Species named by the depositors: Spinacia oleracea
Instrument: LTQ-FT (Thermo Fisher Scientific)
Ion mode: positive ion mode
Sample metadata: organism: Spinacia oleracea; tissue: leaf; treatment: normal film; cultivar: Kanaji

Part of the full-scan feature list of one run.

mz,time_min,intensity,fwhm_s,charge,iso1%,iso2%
757.184,22.41,1.2e5,8,1,29,-
979.270,22.52,2.6e6,9,1,37,12
489.635,22.52,1.4e5,9,2,32,-
235.181,22.52,1.2e5,8,1,16,-
996.302,22.52,5.0e4,9,1,41,-
1281.580,22.62,6.4e4,10,1,58,26
841.351,22.65,4.1e5,7,1,43,10
252.087,22.71,6.3e4,7,1,16,-
495.114,22.71,4.8e4,9,1,23,-
1105.508,22.71,3.2e4,7,1,51,-
803.205,22.77,3.0e5,13,1,40,11
609.219,22.77,3.3e4,9,-,-,-
615.216,22.77,3.1e4,9,-,-,-
455.192,22.80,4.5e4,9,1,27,20
457.207,22.86,1.6e5,8,1,22,-
492.245,22.86,3.8e4,10,-,-,-
425.093,22.96,3.4e4,8,-,-,-
633.241,22.96,3.0e4,13,1,40,-
833.216,23.02,3.8e5,9,1,37,11
380.033,23.05,4.9e4,33,-,-,-
1091.495,23.08,3.3e4,7,1,40,-
519.208,23.11,3.0e4,9,-,-,-
839.337,23.14,9.8e4,9,1,43,-
811.420,23.14,7.3e4,163,-,-,-
1279.563,23.18,3.4e4,10,1,57,-
624.230,23.21,4.3e4,8,1,29,-
589.193,23.24,4.5e5,9,1,28,5
1281.578,23.28,6.0e5,9,1,64,24
1282.081,23.28,1.1e5,9,1,33,-
827.409,23.28,6.5e4,9,1,46,12
519.333,23.28,5.6e4,11,1,23,-
1298.608,23.28,4.8e4,11,1,50,33
1119.526,23.28,4.2e4,9,1,49,20
1135.521,23.28,3.9e4,9,1,65,-
1149.536,23.32,1.9e5,11,1,56,23
695.366,23.32,8.0e4,11,1,44,-
979.274,23.32,7.1e4,9,1,43,13
467.159,23.32,6.9e4,11,1,25,-
1083.358,23.32,6.8e4,9,1,61,-
665.284,23.32,5.8e4,9,1,27,-
841.424,23.32,3.9e4,9,1,48,-
1215.558,23.32,3.8e4,9,2,105,-
933.312,23.32,3.7e4,9,1,32,-
591.209,23.39,8.4e4,8,1,28,-
609.219,23.43,1.1e5,8,1,34,-
841.353,23.46,2.9e4,9,1,52,-
235.181,23.49,1.1e5,7,-,-,-
839.372,23.52,9.5e4,13,1,45,11
592.204,23.61,3.0e4,10,-,-,-
431.192,23.65,3.1e5,10,1,19,-
861.377,23.65,1.1e5,8,1,44,-
448.218,23.65,9.3e4,10,1,20,-
827.408,23.65,8.6e4,8,1,47,13
1119.527,23.65,5.8e4,8,-,-,-
269.139,23.65,4.8e4,10,1,18,-
973.467,23.65,3.2e4,8,1,44,-
695.294,23.68,3.3e4,10,1,32,-
473.202,23.71,1.1e5,8,1,22,-
721.283,23.71,7.2e4,10,1,49,-
490.229,23.71,3.7e4,12,-,-,-
291.098,23.74,1.9e5,10,1,14,-
1091.530,23.74,4.0e4,8,-,-,-
455.192,23.74,2.8e4,10,-,-,-
1251.568,23.78,1.7e5,10,1,69,29
695.366,23.81,7.9e4,8,1,37,8
519.333,23.81,2.9e4,10,1,39,-
235.181,23.84,1.3e5,84,-,-,-
1119.527,23.84,9.8e4,10,1,64,18
817.219,23.88,1.4e6,8,1,37,9
408.609,23.88,5.5e4,8,2,27,-
847.229,24.07,1.9e6,8,1,38,9
423.614,24.07,8.7e4,8,2,28,-
609.220,24.07,4.3e4,8,1,30,-
282.417,24.07,3.2e4,8,-,-,-
873.413,24.07,3.2e4,10,1,50,-
1083.360,24.10,3.5e4,8,1,50,-
817.221,24.14,4.9e5,8,1,40,10
693.278,24.21,7.5e4,10,1,36,8
509.094,24.21,6.3e4,12,1,24,-
677.283,24.27,4.8e4,9,1,37,-
592.204,24.30,1.1e5,7,1,27,-
979.450,24.40,3.4e4,25,2,93,-
694.163,24.50,1.0e5,10,1,32,7
1032.228,24.50,4.8e4,10,1,57,22
1015.202,24.50,4.1e4,12,1,39,15
677.136,24.50,3.5e4,14,1,26,-
655.152,24.53,4.6e4,8,1,31,-
947.346,24.53,2.9e4,21,1,49,17
1323.590,24.59,3.3e4,10,1,60,21
847.230,24.62,6.2e4,8,1,39,12
1001.462,24.66,8.0e4,8,1,57,17
540.613,24.75,4.0e4,23,-,-,-
913.481,24.84,3.9e4,7,1,56,-
455.353,24.84,3.0e4,9,-,-,-
781.439,24.84,3.0e4,7,-,-,-
1131.387,24.89,3.1e4,13,1,53,22
261.554,24.92,1.4e5,7,-,-,-
174.372,24.92,7.8e4,7,3,18,-
523.108,24.95,3.7e6,10,1,20,2
1045.213,24.95,6.6e5,8,1,52,18
